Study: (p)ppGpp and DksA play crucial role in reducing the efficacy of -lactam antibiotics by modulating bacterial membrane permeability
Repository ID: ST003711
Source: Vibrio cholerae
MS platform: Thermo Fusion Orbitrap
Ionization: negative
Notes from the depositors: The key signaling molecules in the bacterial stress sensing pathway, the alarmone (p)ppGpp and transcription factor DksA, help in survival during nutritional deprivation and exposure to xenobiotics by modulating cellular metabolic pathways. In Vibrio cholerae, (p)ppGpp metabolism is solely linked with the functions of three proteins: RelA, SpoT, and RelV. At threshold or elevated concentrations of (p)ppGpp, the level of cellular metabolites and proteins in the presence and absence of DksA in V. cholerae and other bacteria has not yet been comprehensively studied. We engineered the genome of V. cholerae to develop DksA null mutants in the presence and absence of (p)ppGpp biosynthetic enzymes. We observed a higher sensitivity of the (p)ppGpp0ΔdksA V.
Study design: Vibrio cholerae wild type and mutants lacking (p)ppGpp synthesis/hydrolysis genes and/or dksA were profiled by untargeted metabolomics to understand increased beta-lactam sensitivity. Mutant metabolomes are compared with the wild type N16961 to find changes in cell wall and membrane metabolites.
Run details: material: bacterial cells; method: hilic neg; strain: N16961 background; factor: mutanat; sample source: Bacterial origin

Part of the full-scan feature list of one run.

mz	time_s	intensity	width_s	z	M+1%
678.3308	129	3.0e4	20	-	-
835.5103	129	3.0e4	25	-	-
437.4866	129	2.7e4	21	-	-
553.3255	129	2.7e4	20	-	-
481.9887	129	2.6e4	21	-	-
802.6713	129	2.4e4	23	-	-
642.3297	129	2.3e4	21	-	-
697.9958	129	2.2e4	27	-	-
218.9409	129	2.1e4	25	-	-
427.6541	129	2.1e4	18	-	-
299.9858	129	2.0e4	20	-	-
801.3399	129	2.0e4	30	-	-
657.3348	129	2.0e4	28	-	-
353.9875	129	1.9e4	16	-	-
463.6553	129	1.9e4	23	-	-
464.3206	129	1.7e4	27	-	-
820.3391	129	1.7e4	18	-	-
428.9853	129	1.7e4	23	-	-
984.0087	129	1.7e4	18	-	-
515.3270	129	1.7e4	20	-	-
110.9167	129	1.7e4	25	-	-
300.9843	129	1.6e4	18	-	-
728.6716	129	1.6e4	18	-	-
943.3469	129	1.6e4	23	-	-
623.3307	129	1.6e4	16	-	-
732.6655	129	1.5e4	20	-	-
945.7604	129	1.4e4	18	2	89
890.5107	129	1.4e4	30	2	117
786.0017	129	1.3e4	27	3	151
385.4817	129	1.3e4	21	-	-
304.9784	129	1.3e4	23	-	-
889.5125	129	1.3e4	18	-	-
876.7608	129	1.3e4	23	2	120
492.4869	129	1.2e4	28	-	-
787.6655	129	1.2e4	16	-	-
487.4939	129	1.0e4	18	-	-
498.3251	131	5.7e4	23	-	-
836.5090	131	5.6e4	27	-	-
979.3489	131	4.7e4	30	-	-
945.5112	131	4.5e4	27	1	87
980.0144	131	4.3e4	28	1	29
96.9874	131	4.3e4	25	-	-
981.3460	131	4.1e4	28	-	-
839.5045	131	4.0e4	23	1	58
331.4800	131	3.7e4	21	-	-
784.3375	131	3.7e4	25	-	-
785.6690	131	3.5e4	23	-	-
834.6785	131	3.4e4	23	3	88
127.0165	131	3.3e4	7	-	-
943.0145	131	3.3e4	28	2	108
658.6662	131	3.2e4	30	-	-
872.6764	131	3.0e4	25	-	-
873.3423	131	2.9e4	28	-	-
874.0079	131	2.9e4	21	-	-
730.6689	131	2.6e4	25	-	-
947.0085	131	2.4e4	21	1	72
782.3407	131	2.3e4	30	-	-
802.0053	131	2.2e4	30	-	-
426.9883	131	2.2e4	21	-	-
983.3427	131	2.2e4	20	-	-
764.6731	131	2.1e4	30	-	-
488.4927	131	2.1e4	20	-	-
678.9968	131	2.0e4	18	-	-
491.4882	131	1.9e4	23	-	-
944.2630	131	1.9e4	27	-	-
496.3281	131	1.9e4	20	-	-
434.4907	131	1.8e4	20	-	-
839.6703	131	1.8e4	16	-	-
977.3513	131	1.7e4	28	-	-
836.2590	131	1.7e4	18	2	95
675.0028	131	1.7e4	18	-	-
698.6617	131	1.7e4	25	-	-
837.6739	131	1.7e4	28	-	-
803.3368	131	1.7e4	25	-	-
589.3267	131	1.6e4	18	-	-
588.6610	131	1.6e4	25	-	-
842.7397	131	1.5e4	34	-	-
606.9945	131	1.5e4	20	-	-
220.9380	131	1.5e4	27	-	-
513.9958	131	1.5e4	28	-	-
850.7561	131	1.5e4	14	-	-
925.6795	131	1.4e4	20	-	-
878.2584	131	1.4e4	27	-	-
804.6678	131	1.4e4	14	-	-
643.6613	131	1.3e4	32	-	-
836.3427	131	1.3e4	30	-	-
942.6816	131	1.1e4	23	-	-
656.6689	131	1.1e4	23	-	-
603.6655	131	1.1e4	18	-	-
291.2099	131	1.1e4	9	-	-
319.2411	131	9.9e3	20	-	-
943.2642	131	8.8e3	12	-	-
129.0192	132	4.1e4	14	-	-
982.6771	132	3.5e4	28	-	-
83.0249	132	2.6e4	43	-	-
159.0662	132	2.2e4	21	-	-
927.0110	132	2.0e4	28	-	-
931.7613	132	1.9e4	27	-	-
640.3327	132	1.7e4	30	-	-
768.6665	132	1.5e4	18	-	-
950.7436	132	1.3e4	39	-	-
129.0136	132	1.2e4	7	-	-
846.3147	132	1.2e4	18	-	-
128.0352	134	5.6e4	20	-	-
112.9854	134	5.4e4	18	-	-
102.0195	134	5.2e4	18	-	-
115.0399	134	4.3e4	32	-	-
88.0038	134	4.2e4	16	-	-
73.0293	134	3.9e4	23	-	-
98.0246	134	3.8e4	32	-	-
158.0822	134	3.2e4	21	-	-
173.0819	134	2.4e4	18	-	-
144.0665	134	2.1e4	25	-	-
112.9991	134	1.9e4	14	-	-
424.2473	134	1.7e4	16	-	-
130.0508	134	1.5e4	23	-	-
72.9929	134	9.0e3	21	-	-
133.0141	134	8.5e3	11	-	-
157.0505	134	8.1e3	16	-	-
146.8666	136	4.3e4	9	-	-
142.0508	136	4.0e4	20	-	-
112.0402	136	2.3e4	12	-	-
185.1183	136	1.5e4	60	-	-
145.0869	136	1.5e4	34	-	-
131.0712	136	1.5e4	23	-	-
100.0402	136	1.4e4	7	-	-
83.0137	136	1.4e4	12	-	-
225.1861	136	1.3e4	60	-	-
201.1132	136	1.2e4	9	-	-
159.1025	136	1.1e4	41	-	-
185.0819	136	1.0e4	19	-	-
171.0774	136	8.8e3	27	-	-
171.0429	136	7.5e3	18	-	-
220.9711	138	4.9e4	9	-	-
144.8696	138	4.9e4	9	-	-
157.0869	138	3.6e4	41	-	-
130.8891	138	3.1e4	9	-	-
128.8920	138	2.7e4	9	-	-
166.8355	138	2.6e4	7	-	-
265.1481	138	2.3e4	12	-	-
144.0301	138	1.9e4	11	-	-
96.9219	138	1.6e4	12	-	-
166.9837	138	1.4e4	7	-	-
161.8423	138	1.2e4	7	-	-
134.8660	138	9.0e3	28	-	-
173.1183	138	7.6e3	21	-	-
162.0229	138	6.9e3	11	-	-
292.0707	140	3.4e4	12	-	-
257.0780	140	3.2e4	12	-	-
186.8285	140	2.8e4	9	-	-
408.6268	140	1.9e4	28	-	-
265.1326	140	1.8e4	51	-	-
246.9377	140	1.7e4	7	-	-
484.5565	140	1.6e4	14	-	-
480.5621	140	1.6e4	19	-	-
170.0239	140	1.5e4	18	-	-
257.1144	140	1.4e4	11	-	-
158.8466	140	1.4e4	14	-	-
134.8647	140	1.3e4	32	-	-
282.0465	140	1.1e4	9	-	-
554.4948	140	8.5e3	18	-	-
299.0732	140	8.3e3	9	-	-
294.0677	140	8.2e3	11	-	-
630.4248	140	6.2e3	9	-	-
256.0941	140	5.9e3	9	-	-
478.5651	140	5.2e3	18	-	-
280.0365	141	6.0e4	11	-	-
256.7672	141	5.9e4	27	-	-
334.6942	141	5.8e4	27	-	-
80.9650	141	5.4e4	7	-	-
322.8675	141	5.2e4	16	-	-
302.8992	141	5.1e4	18	-	-
78.0347	141	5.0e4	7	-	-
220.0018	141	4.6e4	5	-	-
260.7615	141	4.1e4	27	-	-
137.8917	141	3.7e4	21	-	-
330.6998	141	3.5e4	27	-	-
118.9181	141	3.1e4	34	-	-
123.0216	141	2.6e4	7	-	-
282.0331	141	2.6e4	7	-	-
336.6915	141	2.4e4	19	-	-
306.8932	141	2.3e4	9	-	-
168.8575	141	2.2e4	9	-	-
166.8605	141	2.0e4	11	-	-
278.9801	141	1.8e4	11	-	-
183.0244	141	1.8e4	9	-	-
482.5592	141	1.7e4	19	-	-
279.0946	141	1.6e4	12	-	-
240.7933	141	1.5e4	25	-	-
288.9225	141	1.5e4	5	-	-
279.0823	141	1.4e4	12	-	-
410.6242	141	1.2e4	19	-	-
138.8899	141	1.2e4	14	-	-
404.6323	141	1.1e4	16	-	-
262.7589	141	1.1e4	25	-	-
324.8652	141	1.1e4	7	-	-
434.0880	141	9.6e3	7	-	-
466.5856	141	9.5e3	19	-	-
145.0285	141	9.4e3	7	-	-
436.0014	141	8.7e3	28	-	-
